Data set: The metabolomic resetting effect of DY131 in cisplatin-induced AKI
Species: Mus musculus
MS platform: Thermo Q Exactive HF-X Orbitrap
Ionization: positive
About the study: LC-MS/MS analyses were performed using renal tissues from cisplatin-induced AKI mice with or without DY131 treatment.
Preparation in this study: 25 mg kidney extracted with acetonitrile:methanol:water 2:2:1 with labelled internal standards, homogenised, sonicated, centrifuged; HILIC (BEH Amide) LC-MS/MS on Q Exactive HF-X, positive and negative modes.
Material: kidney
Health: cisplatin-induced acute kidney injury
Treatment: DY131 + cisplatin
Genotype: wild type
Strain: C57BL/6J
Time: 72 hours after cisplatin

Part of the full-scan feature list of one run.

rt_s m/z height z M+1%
463 210.0 7.3e4 - -
463 268.1 6.1e4 1 29
463 265.0 5.9e4 - -
463 472.2 4.2e4 - -
463 236.1 4.2e4 - -
463 568.2 3.2e4 - -
463 308.1 3.1e4 - -
463 290.1 2.5e4 - -
463 145.1 2.5e4 - -
463 465.1 2.1e4 - -
463 93.0 1.8e4 - -
464 143.1 2.6e5 - -
464 212.0 1.9e5 1 22
464 363.1 1.5e5 - -
464 511.1 1.2e5 - -
464 423.0 5.0e4 - -
464 284.2 4.9e4 - -
464 298.2 3.2e4 - -
465 138.1 2.0e5 - -
465 192.0 7.7e4 - -
465 202.1 7.6e4 - -
465 273.1 7.6e4 - -
465 300.1 7.5e4 - -
465 175.1 1.6e4 - -
466 186.1 3.1e5 - -
466 144.1 1.6e5 - -
466 81.0 3.0e4 - -
466 275.1 2.0e4 - -
466 230.0 1.8e4 - -
467 374.2 4.1e4 - -
467 324.2 4.0e4 - -
467 209.2 4.0e4 - -
467 650.1 2.4e4 - -
467 195.1 1.9e4 - -
467 281.1 1.6e4 - -
468 371.0 1.5e5 - -
468 322.0 1.0e5 1 18
468 664.2 9.6e4 1 32
468 380.1 8.6e4 1 19
468 697.1 6.7e4 - -
